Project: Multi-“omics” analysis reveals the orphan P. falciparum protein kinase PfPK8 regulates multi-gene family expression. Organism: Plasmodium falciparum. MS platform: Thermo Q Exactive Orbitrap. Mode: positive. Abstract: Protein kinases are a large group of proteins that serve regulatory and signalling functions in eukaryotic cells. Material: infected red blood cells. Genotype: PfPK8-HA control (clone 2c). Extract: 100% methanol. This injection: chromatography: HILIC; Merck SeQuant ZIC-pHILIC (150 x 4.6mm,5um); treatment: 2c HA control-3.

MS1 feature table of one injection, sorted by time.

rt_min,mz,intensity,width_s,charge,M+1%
4.37,654.513,1.2e6,14,-,-
4.37,760.774,1.2e6,12,-,-
4.37,614.790,1.1e6,8,-,-
4.37,669.922,9.5e5,6,-,-
4.37,609.987,8.6e5,11,-,-
4.38,621.838,1.1e6,21,-,-
4.38,276.180,9.5e5,8,-,-
4.38,612.389,9.2e5,22,-,-
4.38,747.348,4.4e5,12,-,-
4.40,652.595,1.2e6,7,-,-
4.40,675.426,1.1e6,8,-,-
4.40,802.632,1.1e6,9,-,-
4.40,741.464,1.1e6,9,-,-
4.40,724.455,1.0e6,8,-,-
4.40,693.838,1.0e6,12,-,-
4.40,693.738,9.1e5,7,-,-
4.40,660.506,9.1e5,7,-,-
4.40,631.798,8.9e5,11,-,-
4.40,627.176,8.5e5,4,-,-
4.40,763.482,6.4e5,9,-,-
4.40,706.591,6.2e5,10,-,-
4.41,676.028,1.3e6,13,-,-
4.41,708.445,1.2e6,8,-,-
4.41,696.536,1.2e6,8,-,-
4.41,628.212,1.1e6,18,-,-
4.41,698.038,8.9e5,5,-,-
4.41,670.645,8.8e5,5,-,-
4.43,607.386,8.1e5,8,-,-
4.44,628.398,1.3e6,7,-,-
4.44,617.058,1.0e6,9,-,-
4.44,714.073,8.1e5,6,-,-
4.44,614.890,6.8e5,5,-,-
4.46,700.328,1.3e6,6,-,-
4.46,692.061,9.7e5,7,-,-
4.46,714.199,9.6e5,8,-,-
4.46,744.692,9.0e5,6,-,-
4.46,678.509,8.9e5,7,-,-
4.47,676.094,1.1e6,16,3,184
4.47,689.554,8.7e5,6,-,-
4.49,665.866,1.2e6,6,-,-
4.49,644.316,1.1e6,17,-,-
4.49,262.164,1.1e6,5,-,-
4.49,689.234,1.1e6,14,-,-
4.49,730.463,1.0e6,10,-,-
4.49,693.936,1.0e6,6,-,-
4.49,693.535,9.9e5,14,-,-
4.49,636.850,9.9e5,10,-,-
4.49,759.143,8.6e5,10,-,-
4.49,220.154,7.4e5,7,-,-
4.49,710.559,6.7e5,6,-,-
4.49,1128.311,6.0e5,12,-,-
4.50,698.240,1.2e6,6,-,-
4.50,617.176,1.1e6,6,-,-
4.50,618.691,1.1e6,6,-,-
4.50,788.769,8.6e5,6,-,-
4.50,653.811,8.5e5,7,-,-
4.50,646.185,6.7e5,7,-,-
4.50,724.899,4.4e5,7,-,-
4.50,719.701,4.0e5,6,-,-
4.52,697.689,1.2e6,6,-,-
4.52,729.791,1.1e6,10,-,-
4.52,428.373,7.7e5,14,-,-
4.52,777.616,7.1e5,11,-,-
4.52,662.569,6.3e5,7,-,-
4.53,626.953,1.2e6,9,-,-
4.53,627.065,1.2e6,9,-,-
4.53,702.941,1.0e6,8,-,-
4.53,704.999,1.0e6,10,-,-
4.53,684.631,7.2e5,6,-,-
4.53,641.962,5.9e5,6,-,-
4.55,697.439,1.2e6,6,-,-
4.55,719.897,9.7e5,6,-,-
4.55,644.500,8.3e5,7,-,-
4.55,122.096,6.4e5,15,-,-
4.55,276.728,3.4e5,9,-,-
4.57,672.125,1.1e6,7,-,-
4.57,689.635,9.8e5,9,-,-
4.57,797.586,6.5e5,30,-,-
4.57,670.175,5.8e5,10,-,-
4.58,645.609,1.1e6,9,-,-
4.58,1129.318,9.8e5,16,-,-
4.58,618.791,7.3e5,6,-,-
4.58,698.040,3.3e5,5,-,-
4.60,644.408,1.1e6,18,-,-
4.61,680.329,1.3e6,19,-,-
4.61,641.589,1.1e6,13,-,-
4.61,690.770,9.0e5,11,-,-
4.61,750.594,7.1e5,8,-,-
4.61,627.175,6.7e5,6,-,-
4.61,686.100,6.1e5,5,-,-
4.61,722.560,5.4e5,8,-,-
4.61,812.677,3.8e5,7,-,-
4.61,624.487,3.1e5,7,-,-
4.63,693.837,1.4e6,7,-,-
4.64,641.517,1.3e6,5,-,-
4.64,636.903,1.3e6,9,-,-
4.64,631.899,1.2e6,5,-,-
4.64,675.926,1.2e6,8,-,-
4.64,652.598,8.4e5,4,-,-
4.64,248.149,7.4e5,14,-,-
4.64,614.390,7.0e5,5,-,-
4.64,314.277,3.5e5,11,-,-
4.66,636.805,1.2e6,11,-,-
4.66,388.251,9.5e5,5,-,-
4.67,189.112,1.2e6,9,-,-
4.67,698.239,8.9e5,4,-,-
4.67,724.787,6.6e5,10,-,-
4.67,680.827,5.4e5,6,-,-
4.67,426.358,3.1e5,12,-,-
4.69,651.301,1.2e6,8,-,-
4.69,649.910,1.0e6,6,-,-
4.69,171.101,9.6e5,4,-,-
4.69,684.831,9.1e5,5,-,-
4.69,510.392,8.0e5,10,-,-
4.69,86.066,6.8e5,6,-,-
4.69,705.524,5.7e5,6,-,-
4.69,671.313,5.4e5,7,-,-
4.69,193.600,2.0e5,8,-,-
4.70,654.414,1.3e6,7,-,-
4.70,624.306,8.0e5,9,-,-
4.70,429.373,3.6e5,11,-,-
4.70,298.274,3.5e5,14,-,-
4.70,342.308,3.2e5,6,-,-
4.72,480.309,9.5e5,11,-,-
4.72,614.565,7.4e5,11,-,-
4.73,798.601,1.0e6,28,-,-
4.73,481.348,8.6e5,7,-,-
4.73,87.846,4.1e5,27,-,-
4.75,87.176,1.4e6,8,-,-
4.75,767.541,1.3e6,34,-,-
4.75,494.324,7.8e5,6,-,-
4.75,586.540,6.3e5,6,-,-
4.75,626.952,6.2e5,5,-,-
4.75,216.159,6.0e5,4,-,-
4.75,199.096,5.8e5,5,-,-
4.75,215.128,5.4e5,10,-,-
4.77,651.410,1.4e6,5,-,-
4.77,217.107,1.1e6,5,-,-
4.77,454.293,9.0e5,8,-,-
4.77,787.665,8.4e5,20,-,-
4.77,631.899,7.9e5,6,-,-
4.77,468.343,7.6e5,6,-,-
4.77,234.133,7.2e5,13,-,-
4.77,660.505,6.5e5,8,-,-
4.77,1132.302,4.0e5,10,-,-
4.77,494.359,3.7e5,9,-,-
4.77,315.133,3.3e5,5,-,-
4.78,175.096,1.1e6,5,-,-
4.78,636.739,5.8e5,7,-,-
4.78,157.086,4.1e5,10,-,-
4.78,468.307,3.2e5,4,-,-
4.80,469.339,1.4e6,6,-,-
4.80,244.154,1.3e6,5,-,-
4.80,456.245,1.1e6,5,-,-
4.80,520.240,1.1e6,4,-,-
4.80,597.433,1.0e6,4,-,-
4.80,452.313,9.2e5,8,-,-
4.80,344.227,7.3e5,4,-,-
4.80,733.618,4.6e5,37,-,-
4.80,242.102,3.0e5,6,-,-
4.81,549.748,1.3e6,6,2,64
4.81,802.631,1.3e6,11,-,-
4.81,470.261,1.2e6,5,-,-
4.81,215.175,1.1e6,14,-,-
4.81,359.217,1.1e6,7,-,-
4.81,339.251,1.0e6,7,-,-
4.81,232.154,8.8e5,8,-,-
4.81,239.139,7.7e5,5,-,-
4.81,143.070,7.5e5,4,-,-
4.81,910.244,7.2e5,6,-,-
4.81,218.138,7.2e5,3,-,-
4.81,396.224,6.7e5,4,-,-
4.81,169.086,6.6e5,15,-,-
4.81,612.178,5.6e5,31,-,-
4.83,500.271,1.3e6,6,-,-
4.83,442.266,1.1e6,5,-,-
4.83,256.639,1.1e6,5,-,-
4.83,331.253,9.1e5,6,-,-
4.83,86.066,7.7e5,10,-,-
4.83,348.257,7.2e5,9,-,-
4.83,228.179,7.2e5,9,-,-
4.83,190.107,3.9e5,18,-,-
4.83,272.197,2.3e5,5,-,-
4.84,356.254,9.4e5,7,-,-
4.84,739.511,7.4e5,14,-,-
4.84,190.269,3.9e5,73,-,-
4.86,761.734,1.2e6,41,-,-
4.86,800.613,9.1e5,9,-,-
4.86,429.372,7.5e5,6,-,-
4.86,198.076,7.3e5,6,-,-
4.86,470.339,3.9e5,7,-,-
4.87,87.511,1.3e6,7,-,-
4.87,737.578,1.2e6,34,-,-
4.87,658.540,9.9e5,32,-,-
4.87,419.214,7.3e5,10,-,-
4.89,690.506,7.7e5,28,-,-
4.89,705.526,6.6e5,9,-,-
4.89,239.149,4.1e5,7,-,-
4.90,678.507,5.9e5,11,-,-
4.90,257.266,3.2e5,8,-,-
